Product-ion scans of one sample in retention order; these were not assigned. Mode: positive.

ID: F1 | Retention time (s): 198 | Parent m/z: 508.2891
mz	rel. int.
365.220	45
338.228	18
337.226	100
261.127	17
252.136	33
245.140	19
244.169	74
240.174	18
233.132	29
217.136	58
183.152	29
155.084	37
136.078	36
120.082	16
//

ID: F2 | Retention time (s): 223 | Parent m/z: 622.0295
mz	rel. int.
622.030	100
558.017	5
540.003	15
477.987	8
475.994	4
455.989	4
413.978	5
393.972	5
351.961	3
331.961	3
318.180	5
261.161	4
233.164	6
189.090	3
//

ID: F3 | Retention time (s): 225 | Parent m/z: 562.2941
mz	rel. int.
536.285	25
389.220	17
373.226	17
326.173	23
264.148	15
263.141	100
245.131	15
226.156	41
217.135	18
209.094	12
197.132	12
169.134	13
129.102	18
120.082	28
//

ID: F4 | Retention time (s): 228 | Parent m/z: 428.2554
mz	rel. int.
398.249	11
397.246	51
395.262	9
369.252	22
299.181	12
298.179	100
296.199	38
280.165	21
263.141	44
236.142	10
199.110	46
197.130	34
171.117	18
169.136	26
//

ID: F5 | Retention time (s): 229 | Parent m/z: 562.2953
mz	rel. int.
536.282	20
389.220	15
374.222	10
355.212	13
326.175	14
264.146	14
263.143	100
245.133	10
226.156	36
217.136	20
197.131	11
169.137	14
129.103	9
120.082	29
//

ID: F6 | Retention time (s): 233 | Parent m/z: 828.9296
mz	rel. int.
673.340	11
531.253	6
526.268	11
436.255	6
434.204	20
406.212	9
395.230	9
342.187	18
341.185	100
323.176	8
244.131	36
226.121	23
209.095	7
115.088	6
//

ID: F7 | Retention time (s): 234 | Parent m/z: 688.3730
mz	rel. int.
438.210	10
437.204	41
410.233	10
409.207	54
339.141	11
338.136	77
336.205	8
263.141	9
241.088	13
229.158	10
197.130	33
169.135	100
155.083	16
116.071	15
//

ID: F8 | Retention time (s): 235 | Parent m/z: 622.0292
mz	rel. int.
622.030	100
558.015	6
541.011	2
540.006	18
477.992	6
475.995	4
455.991	5
415.973	3
413.976	3
393.973	4
351.971	3
331.954	4
309.952	2
289.945	2
//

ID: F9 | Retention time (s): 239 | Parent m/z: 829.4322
mz	rel. int.
673.336	9
531.255	6
526.267	11
436.248	7
434.205	22
406.210	8
395.229	9
342.187	15
341.184	100
323.175	10
245.131	9
244.132	37
226.121	24
209.094	10
//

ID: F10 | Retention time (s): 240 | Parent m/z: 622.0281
mz	rel. int.
622.029	100
558.015	4
541.002	3
540.006	19
477.988	6
475.995	4
455.989	3
415.975	2
413.972	4
393.970	5
351.960	3
351.207	3
331.956	3
289.941	2
//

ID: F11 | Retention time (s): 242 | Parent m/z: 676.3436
mz	rel. int.
389.221	7
376.170	18
326.174	12
264.145	17
263.141	100
245.129	11
229.106	9
226.156	26
217.135	19
209.095	11
197.129	7
181.101	9
129.102	10
120.082	9
//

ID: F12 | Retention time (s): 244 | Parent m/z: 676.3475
mz	rel. int.
389.218	15
376.173	16
326.176	15
264.144	21
263.141	100
245.126	9
226.156	28
217.135	17
209.095	11
201.110	6
197.129	10
169.135	9
129.102	8
120.081	9
//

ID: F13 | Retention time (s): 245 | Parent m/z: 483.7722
mz	rel. int.
409.208	31
395.266	29
381.215	18
360.193	42
310.141	35
297.203	15
296.198	85
292.130	17
264.143	17
263.140	100
198.133	17
197.130	78
169.134	68
140.072	15
//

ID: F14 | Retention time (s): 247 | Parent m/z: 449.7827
mz	rel. int.
441.227	15
431.258	26
430.256	100
414.235	10
413.230	31
311.183	13
217.136	11
214.133	31
197.105	20
183.150	13
169.110	19
155.084	9
142.100	9
112.087	15
//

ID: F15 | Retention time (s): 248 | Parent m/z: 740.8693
mz	rel. int.
625.368	18
512.282	21
484.294	24
441.309	76
399.203	29
324.228	34
302.154	28
284.141	23
263.142	23
231.172	30
211.147	100
183.151	58
155.082	35
127.087	25
//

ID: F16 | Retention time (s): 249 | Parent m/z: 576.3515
mz	rel. int.
410.252	22
405.229	47
404.729	84
391.236	35
390.732	100
356.204	34
342.707	28
342.208	48
331.197	20
317.201	20
231.172	43
211.146	28
183.152	32
155.085	26
//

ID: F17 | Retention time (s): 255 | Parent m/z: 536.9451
mz	rel. int.
389.196	20
371.188	18
326.175	17
264.145	16
263.140	100
245.131	29
240.137	27
226.156	54
217.134	33
197.129	16
169.135	24
136.075	20
129.104	44
120.082	22
//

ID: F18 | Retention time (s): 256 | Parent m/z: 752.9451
mz	rel. int.
751.436	3
638.350	4
537.303	3
409.244	4
362.200	3
361.196	19
360.193	100
308.199	5
264.143	9
263.141	51
211.147	4
197.129	3
195.113	4
183.150	4
//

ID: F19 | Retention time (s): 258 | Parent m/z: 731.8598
mz	rel. int.
714.389	7
459.209	6
409.215	13
381.217	9
360.196	8
340.137	8
310.148	9
264.143	18
263.142	100
245.123	9
226.157	25
217.137	18
197.130	7
169.138	10
//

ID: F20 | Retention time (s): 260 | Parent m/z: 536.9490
mz	rel. int.
389.205	17
326.173	14
264.143	16
263.140	100
245.132	19
240.137	21
226.157	47
217.136	33
197.129	13
195.114	12
169.135	21
136.078	15
129.103	33
120.081	17
//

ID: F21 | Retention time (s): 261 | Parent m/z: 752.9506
mz	rel. int.
751.435	3
638.351	4
409.243	4
362.197	3
361.196	20
360.192	100
308.198	4
264.143	8
263.140	51
211.147	4
197.130	4
195.115	4
//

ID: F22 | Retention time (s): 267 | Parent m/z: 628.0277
mz	rel. int.
421.168	34
404.138	10
293.134	15
292.131	86
280.168	10
275.108	29
264.138	13
258.097	10
231.171	28
211.143	11
197.129	42
181.098	48
169.134	35
136.076	100
//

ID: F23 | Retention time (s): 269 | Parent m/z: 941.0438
mz	rel. int.
730.379	12
441.307	31
422.173	16
421.171	79
324.226	14
292.131	100
275.105	19
258.107	13
231.173	29
211.147	26
197.129	18
181.097	30
169.134	13
136.077	39
//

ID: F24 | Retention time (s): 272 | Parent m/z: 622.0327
mz	rel. int.
622.033	100
558.018	6
541.009	3
540.008	19
477.992	8
475.995	4
455.991	4
415.976	2
413.976	3
393.972	5
351.963	2
331.957	3
289.946	3
269.940	3
//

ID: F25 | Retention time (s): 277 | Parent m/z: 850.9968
mz	rel. int.
607.309	10
550.288	21
441.309	29
438.208	23
437.205	100
410.215	11
409.211	63
338.138	58
324.229	16
231.173	48
211.148	30
197.130	12
183.152	19
169.136	44
//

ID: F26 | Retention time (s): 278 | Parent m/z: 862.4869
mz	rel. int.
862.494	100
755.389	14
754.888	18
740.891	13
650.323	13
649.816	16
500.288	21
437.205	41
409.210	29
338.138	38
231.174	28
211.146	21
183.151	17
169.135	38
//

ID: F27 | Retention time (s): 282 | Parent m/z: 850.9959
mz	rel. int.
550.287	24
461.270	11
441.307	33
438.209	21
437.202	100
410.219	14
409.209	60
339.140	10
338.136	52
324.227	20
231.173	50
211.146	27
183.152	19
169.134	52
//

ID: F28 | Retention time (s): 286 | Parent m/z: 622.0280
mz	rel. int.
622.030	100
558.019	4
541.008	2
540.006	16
477.987	6
475.998	4
457.983	2
455.986	2
415.977	3
413.979	2
393.974	4
351.961	3
331.957	4
289.947	3
//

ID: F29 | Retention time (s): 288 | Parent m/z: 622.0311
mz	rel. int.
622.033	100
558.022	4
541.015	3
540.008	19
477.990	7
475.996	4
455.991	3
415.977	2
413.982	3
393.973	5
351.963	3
331.961	2
289.944	2
189.089	2
//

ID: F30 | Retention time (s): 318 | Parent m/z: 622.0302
mz	rel. int.
622.030	100
558.011	4
541.005	3
540.006	17
477.988	6
475.994	4
455.986	5
415.974	2
413.981	4
393.973	5
391.976	2
351.965	3
331.956	2
291.938	2
//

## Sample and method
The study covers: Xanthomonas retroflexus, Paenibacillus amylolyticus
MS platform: microTOF LC
Study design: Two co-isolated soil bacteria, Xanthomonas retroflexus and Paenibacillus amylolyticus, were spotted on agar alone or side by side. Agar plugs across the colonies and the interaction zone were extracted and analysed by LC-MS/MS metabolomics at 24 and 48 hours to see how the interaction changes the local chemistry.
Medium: 50% tryptic soy agar
Extract: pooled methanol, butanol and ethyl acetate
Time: 24 h
Project: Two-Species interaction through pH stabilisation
